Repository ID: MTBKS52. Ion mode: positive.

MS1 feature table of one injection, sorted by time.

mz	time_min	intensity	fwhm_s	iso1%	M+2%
191.183	10.28	1.8e1	4	-	-
135.115	10.28	1.7e1	5	-	-
236.947	10.28	1.0e1	7	-	-
404.339	10.29	4.4e1	4	27	-
425.299	10.30	1.0e1	6	-	-
366.144	10.32	5.4e1	3	-	-
358.162	10.32	1.3e1	4	-	-
779.304	10.32	1.1e1	5	-	-
117.966	10.32	9.3e0	3	-	-
695.411	10.33	5.0e1	5	-	-
571.242	10.33	3.2e1	4	-	-
569.242	10.33	3.2e1	3	-	-
733.295	10.33	3.1e1	4	42	-
243.212	10.33	2.3e1	4	-	-
568.244	10.33	1.7e1	2	-	-
1376.710	10.33	1.4e1	3	-	-
111.979	10.35	1.6e1	3	-	-
341.276	10.38	1.2e1	3	-	-
404.338	10.38	5.3e1	7	-	-
391.319	10.38	1.6e1	5	-	-
184.989	10.42	2.7e1	11	-	-
141.962	10.43	4.5e1	18	-	-
130.968	10.43	3.7e1	24	-	-
154.989	10.43	1.8e1	11	-	-
143.960	10.43	1.6e1	11	-	-
117.963	10.43	1.2e1	5	-	-
186.960	10.43	3.7e1	17	-	-
111.982	10.43	2.3e1	6	-	-
169.980	10.44	1.4e1	8	-	-
113.016	10.46	1.1e1	5	-	-
139.989	10.49	3.2e1	21	-	-
115.965	10.49	2.5e1	26	-	-
241.884	10.49	1.4e1	5	-	-
492.268	10.49	3.8e1	3	-	-
521.267	10.50	3.7e1	4	-	-
412.209	10.50	1.5e1	4	-	-
171.993	10.50	1.1e1	5	-	-
112.520	10.52	1.5e1	3	-	-
141.959	10.54	3.7e1	8	-	-
182.984	10.54	1.6e1	4	-	-
159.975	10.54	1.3e1	4	-	-
186.958	10.54	4.1e1	5	-	-
241.889	10.55	1.4e1	3	-	-
141.961	10.59	4.2e1	7	-	-
156.978	10.59	9.2e0	4	-	-
368.145	10.60	4.8e1	4	-	-
733.302	10.60	4.3e1	2	-	-
293.215	10.60	4.3e1	4	-	-
677.378	10.60	3.5e1	2	-	-
569.231	10.60	2.7e1	3	-	-
286.123	10.60	2.1e1	3	-	-
1044.011	10.60	1.9e1	3	-	-
730.808	10.60	1.2e1	5	-	-
779.289	10.60	1.1e1	7	-	-
515.321	10.60	5.2e1	4	-	-
704.829	10.60	3.3e1	3	-	-
243.211	10.60	3.1e1	4	-	-
1375.718	10.60	2.7e1	3	-	-
366.144	10.60	2.4e1	6	-	-
702.350	10.60	2.1e1	5	-	-
309.211	10.60	1.7e1	5	-	-
715.329	10.60	1.7e1	3	-	-
734.286	10.60	1.6e1	4	-	-
358.160	10.60	1.2e1	6	-	-
571.243	10.61	1.8e1	4	-	-
140.995	10.61	1.1e1	6	-	-
595.294	10.63	3.3e1	3	-	-
468.313	10.63	2.5e1	4	-	-
577.278	10.63	1.6e1	5	-	-
186.960	10.64	3.8e1	6	-	-
112.962	10.64	1.4e1	4	-	-
304.306	10.65	1.6e1	6	-	-
117.958	10.66	1.3e1	3	-	-
304.298	10.67	1.9e1	4	-	-
498.260	10.68	1.1e1	5	-	-
113.012	10.68	9.4e0	5	-	-
113.967	10.69	4.6e1	7	11	-
111.984	10.69	1.9e1	8	-	-
154.990	10.70	1.7e1	7	-	-
128.952	10.71	3.6e1	30	-	-
275.201	10.71	1.8e1	4	-	-
169.978	10.73	1.2e1	9	-	-
165.986	10.73	1.0e1	6	-	-
492.271	10.75	4.1e1	4	-	-
159.966	10.75	9.6e0	18	-	-
128.953	10.76	3.2e1	24	-	-
241.884	10.76	1.6e1	4	-	-
156.984	10.76	1.4e1	5	-	-
141.967	10.77	4.1e1	7	-	-
112.959	10.78	1.4e1	3	-	-
140.997	10.80	1.4e1	4	-	-
115.967	10.82	2.5e1	10	-	-
113.965	10.82	5.1e1	109	-	-
112.965	10.83	9.5e0	2	-	-
143.961	10.84	1.2e1	3	-	-
141.961	10.86	5.1e1	29	-	-
139.988	10.87	3.4e1	10	-	-
184.988	10.87	3.1e1	13	-	-
130.969	10.87	3.1e1	12	-	-
154.994	10.87	1.8e1	6	-	-
182.978	10.90	2.2e1	5	-	-
139.992	10.92	3.4e1	5	-	-
115.967	10.92	1.9e1	4	-	-
186.964	10.93	3.5e1	5	-	-
241.886	10.93	1.8e1	7	-	-
114.970	10.94	1.0e1	12	-	-
130.966	10.95	2.6e1	7	-	-
140.992	10.95	1.6e1	4	-	-
115.964	10.97	2.3e1	23	-	-
279.226	10.97	1.1e1	3	-	-
111.984	10.98	1.9e1	13	-	-
351.152	10.99	1.8e1	4	-	-
140.996	11.00	1.1e1	4	-	-
335.254	11.00	1.1e1	3	-	-
577.270	11.01	4.2e1	4	44	-
112.958	11.01	1.2e1	10	-	-
112.518	11.03	1.5e1	7	-	-
154.989	11.03	1.1e1	6	-	-
432.892	11.04	9.3e0	4	-	-
117.958	11.06	1.0e1	3	-	-
154.993	11.08	2.0e1	6	-	-
112.518	11.10	1.7e1	4	-	-
158.005	11.10	9.5e0	6	-	-
259.205	11.12	1.5e1	4	-	-
558.173	11.14	3.4e1	5	-	-
469.241	11.14	3.4e1	4	24	-
561.178	11.14	3.2e1	4	-	-
506.253	11.14	2.9e1	4	-	-
115.967	11.14	2.1e1	13	-	-
113.014	11.14	1.6e1	15	-	-
130.967	11.15	2.3e1	19	-	-
1009.509	11.15	2.0e1	4	-	-
461.190	11.16	2.0e1	3	-	-
560.171	11.16	1.5e1	4	-	-
140.999	11.19	1.9e1	2	-	-
145.952	11.20	1.4e1	5	-	-
494.333	11.20	1.3e1	5	-	-
139.992	11.21	2.7e1	6	-	-
142.992	11.21	1.1e1	6	-	-
500.274	11.22	3.0e1	3	-	-
337.274	11.23	5.0e1	4	-	-
186.956	11.23	3.3e1	3	-	-
128.951	11.23	3.0e1	9	-	-
392.190	11.23	1.5e1	3	-	-
534.208	11.23	1.0e1	5	-	-
143.961	11.24	2.3e1	7	-	-
111.986	11.25	1.5e1	10	-	-
619.261	11.26	2.3e1	4	-	-
452.245	11.27	4.8e1	3	-	-
141.989	11.27	1.3e1	6	-	-
278.628	11.27	1.1e1	4	-	-
412.210	11.28	3.1e1	3	-	-
184.985	11.29	2.6e1	3	-	-
287.628	11.29	2.1e1	5	-	-
159.966	11.29	1.3e1	4	-	-
101.070	11.29	1.2e1	13	-	-
100.012	11.29	1.1e1	9	-	-
139.989	11.30	3.6e1	20	-	-
632.195	11.31	3.8e1	3	-	-
637.196	11.31	2.1e1	4	-	-
596.303	11.31	2.0e1	4	-	-
127.967	11.31	1.0e1	3	-	-
633.200	11.32	5.5e1	5	-	-
561.275	11.32	4.1e1	3	-	-
113.014	11.32	1.4e1	8	-	-
535.216	11.32	1.0e1	2	-	-
633.208	11.33	4.7e1	3	-	-
140.993	11.33	2.0e1	15	-	-
186.958	11.35	3.5e1	5	-	-
112.516	11.35	2.0e1	12	-	-
335.259	11.36	3.1e1	6	-	-
261.223	11.36	4.9e1	5	-	-
532.350	11.36	2.2e1	5	-	-
569.236	11.37	1.4e1	6	-	-
337.274	11.39	3.6e1	4	-	-
482.327	11.39	3.0e1	5	-	-
701.373	11.39	2.5e1	4	48	-
130.969	11.39	2.2e1	11	-	-
186.966	11.41	3.8e1	4	-	-
165.986	11.41	1.1e1	4	-	-
143.963	11.43	2.0e1	7	-	-
169.982	11.44	1.3e1	7	-	-
101.509	11.44	1.0e1	5	-	-
241.892	11.44	1.0e1	4	-	-
184.988	11.46	2.9e1	20	-	-
113.015	11.46	2.0e1	6	-	-
140.997	11.46	1.9e1	6	-	-
500.278	11.47	3.5e1	4	-	-
186.960	11.47	2.6e1	4	-	-
154.988	11.47	1.9e1	4	-	-
558.166	11.48	3.0e1	3	-	-
983.552	11.48	2.0e1	5	-	-
229.054	11.48	2.0e1	6	-	-
528.252	11.49	4.2e1	4	-	-
460.283	11.49	3.3e1	5	-	-
471.158	11.49	2.8e1	4	-	-
563.191	11.49	1.9e1	4	-	-
100.012	11.49	1.1e1	7	-	-
561.183	11.50	3.7e1	4	-	-
1009.499	11.50	2.6e1	3	-	-
